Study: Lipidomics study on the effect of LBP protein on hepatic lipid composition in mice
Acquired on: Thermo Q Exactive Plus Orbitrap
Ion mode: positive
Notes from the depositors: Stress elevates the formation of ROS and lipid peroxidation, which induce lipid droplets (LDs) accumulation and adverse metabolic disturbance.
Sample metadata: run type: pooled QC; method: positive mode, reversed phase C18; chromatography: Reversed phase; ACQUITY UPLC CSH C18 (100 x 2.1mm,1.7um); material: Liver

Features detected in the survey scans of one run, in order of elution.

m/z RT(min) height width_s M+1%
648.559 11.68 3.8e5 6 -
665.515 11.70 9.8e6 6 45
660.559 11.70 8.0e6 9 45
717.546 11.70 4.9e6 6 49
1146.332 11.70 1.9e6 6 115
790.536 11.70 1.5e6 10 51
1542.152 11.70 8.9e5 5 -
733.521 11.70 7.0e5 4 -
818.570 11.72 6.6e6 8 55
804.636 11.72 4.4e6 6 50
640.567 11.72 2.4e6 9 45
618.585 11.72 2.3e6 8 45
840.552 11.72 1.5e6 6 51
681.489 11.72 1.5e6 8 45
782.654 11.72 1.3e6 6 53
966.322 11.72 9.6e5 6 87
600.574 11.72 8.6e5 9 51
766.579 11.72 6.4e5 5 54
788.674 11.72 5.1e5 6 -
1593.171 11.72 4.1e5 5 -
809.653 11.72 4.0e5 5 -
782.572 11.74 1.0e7 5 44
806.573 11.74 7.5e6 5 48
808.586 11.74 4.3e6 5 -
848.657 11.74 3.9e6 6 58
834.604 11.74 3.5e6 5 54
614.551 11.74 3.1e6 6 44
592.569 11.74 3.0e6 6 43
714.606 11.74 3.0e6 6 44
876.804 11.74 2.8e6 5 -
707.504 11.74 2.5e6 8 55
852.805 11.74 2.3e6 5 59
880.836 11.74 2.1e6 5 -
780.555 11.74 1.9e6 5 44
824.657 11.74 1.7e6 6 54
744.558 11.74 1.4e6 5 39
574.558 11.74 1.4e6 6 34
756.557 11.74 1.3e6 5 -
833.590 11.74 1.2e6 5 -
828.555 11.74 1.2e6 5 -
804.555 11.74 1.1e6 5 -
824.772 11.74 1.0e6 5 -
780.593 11.74 9.8e5 8 53
870.638 11.74 7.4e5 6 50
732.557 11.74 7.2e5 6 -
852.650 11.74 6.9e5 8 57
740.526 11.74 6.3e5 6 -
735.576 11.74 6.0e5 9 -
830.569 11.74 5.4e5 8 -
663.499 11.74 5.2e5 6 -
765.529 11.74 4.6e5 8 -
659.548 11.74 4.0e5 8 -
767.544 11.74 3.7e5 9 -
778.620 11.76 8.2e6 6 50
756.638 11.76 4.4e6 6 54
761.655 11.76 1.9e6 8 50
738.629 11.76 1.0e6 6 49
676.533 11.76 4.5e5 5 -
818.644 11.79 8.1e5 8 -
1484.925 11.81 4.5e6 7 85
776.620 11.81 3.0e6 7 44
1506.907 11.81 2.9e6 7 82
864.650 11.81 1.5e6 8 54
1501.952 11.81 1.1e6 7 87
1260.038 11.81 9.5e5 5 84
746.610 11.81 5.2e5 5 41
775.940 11.81 5.0e5 7 72
1286.053 11.83 4.2e5 7 80
821.654 11.85 9.9e6 7 46
831.698 11.85 4.7e6 8 48
830.652 11.85 1.7e6 7 53
853.682 11.85 1.5e6 5 49
666.583 11.85 1.1e6 7 51
644.601 11.85 8.7e5 7 44
808.670 11.85 7.4e5 7 58
889.647 11.85 5.7e5 11 -
683.505 11.88 5.7e6 8 44
862.633 11.88 3.5e6 8 52
690.607 11.88 3.2e6 7 49
653.515 11.88 2.1e6 5 40
645.548 11.88 1.8e6 7 45
648.560 11.88 1.5e6 5 40
813.687 11.88 1.1e6 7 53
830.609 11.88 8.4e5 5 55
363.291 11.88 5.7e5 8 -
1312.068 11.88 4.4e5 5 -
735.518 11.88 3.8e5 9 -
802.636 11.90 1.1e7 8 52
598.543 11.90 9.1e5 7 -
782.653 11.90 5.3e5 8 -
844.621 11.90 4.7e5 5 -
772.589 11.92 1.2e7 8 49
804.593 11.92 7.0e6 5 49
805.682 11.92 5.0e6 7 53
866.667 11.92 3.1e6 8 53
603.499 11.92 2.9e6 7 46
824.617 11.92 2.7e6 7 48
794.570 11.92 2.3e6 8 47
827.665 11.92 1.9e6 5 -
826.575 11.92 1.4e6 8 54
627.538 11.92 7.4e5 11 -
888.649 11.92 7.1e5 8 -
704.586 11.92 6.2e5 5 57
1265.849 11.92 5.1e5 5 55
619.473 11.92 5.1e5 5 -
1281.846 11.92 4.0e5 7 61
709.544 11.92 3.8e5 5 64
780.593 11.94 1.2e7 7 51
802.576 11.94 2.8e6 7 48
649.520 11.94 1.5e6 7 46
644.565 11.94 8.9e5 7 -
852.650 11.94 8.0e5 7 -
1197.801 11.94 6.0e5 5 76
816.552 11.94 5.1e5 9 48
748.625 11.96 6.6e6 7 46
770.607 11.96 1.5e6 7 61
596.601 11.96 1.5e6 7 50
824.558 11.96 7.5e5 7 -
675.536 11.96 6.3e5 5 -
629.515 11.99 4.8e6 7 42
645.489 11.99 1.0e6 7 39
568.569 12.03 1.2e6 7 40
850.673 12.03 1.1e6 8 55
876.805 12.03 1.0e6 7 -
1171.786 12.03 7.9e5 7 76
590.551 12.03 7.4e5 6 45
874.790 12.03 5.7e5 7 -
1149.805 12.03 4.2e5 7 76
799.673 12.06 7.4e6 7 50
774.639 12.06 2.5e6 6 50
821.654 12.06 1.7e6 8 58
796.624 12.06 3.9e5 6 65
733.520 12.06 3.8e5 6 -
480.516 12.08 5.1e6 7 36
707.505 12.08 5.1e6 6 49
714.607 12.08 3.3e6 6 46
717.545 12.08 1.9e6 7 54
712.590 12.08 1.6e6 7 62
1206.798 12.08 1.3e6 10 64
1211.753 12.08 9.2e5 10 66
601.523 12.08 7.5e5 11 42
1189.772 12.08 7.4e5 11 72
846.639 12.08 7.0e5 7 -
916.683 12.08 5.9e5 7 61
759.521 12.08 3.8e5 6 -
824.657 12.10 4.0e6 7 53
847.634 12.10 6.3e5 11 51
766.655 12.10 5.9e5 24 48
645.548 12.10 4.0e5 11 44
782.609 12.13 3.2e6 7 52
806.610 12.13 2.5e6 7 47
624.559 12.13 2.3e6 7 43
622.617 12.13 9.6e5 7 37
738.629 12.13 9.1e5 14 48
828.592 12.13 5.7e5 12 45
822.604 12.13 4.6e5 5 -
631.521 12.13 4.2e5 5 -
678.571 12.13 3.8e5 8 -
520.511 12.15 9.4e6 7 40
890.667 12.15 1.7e6 7 56
743.583 12.15 1.3e6 14 51
828.650 12.15 1.2e6 8 55
671.565 12.15 6.6e5 7 -
288.923 12.15 6.2e5 22 -
794.645 12.15 4.7e5 7 -
612.595 12.15 4.5e5 8 -
709.520 12.17 3.9e6 5 45
785.236 12.17 3.0e6 7 47
716.622 12.17 1.6e6 7 48
786.253 12.17 1.4e6 7 63
628.568 12.17 1.3e6 5 -
760.142 12.17 1.1e6 5 -
743.201 12.17 8.7e5 5 69
606.585 12.17 8.5e5 7 -
607.589 12.17 5.9e5 5 -
226.952 12.17 5.4e5 20 -
798.604 12.19 1.7e6 7 41
655.531 12.19 1.6e6 9 50
650.575 12.19 1.1e6 8 47
760.304 12.19 9.4e5 7 -
652.555 12.19 5.7e5 7 55
602.551 12.22 2.2e6 7 37
580.569 12.22 1.9e6 7 43
269.227 12.22 1.2e6 8 22
562.558 12.22 9.6e5 7 44
744.630 12.22 8.7e5 8 59
563.446 12.22 6.9e5 5 -
523.453 12.22 4.8e5 7 -
820.586 12.22 4.5e5 7 51
301.547 12.22 4.4e5 11 -
541.464 12.22 4.2e5 7 -
824.619 12.26 1.0e6 7 -
796.670 12.26 4.0e5 7 -
780.594 12.28 7.1e6 7 53
730.577 12.28 2.1e6 9 44
802.576 12.28 2.0e6 7 52
850.678 12.28 1.7e6 5 59
828.696 12.28 9.9e5 8 53
824.558 12.28 8.9e5 7 36
752.561 12.28 7.3e5 9 47
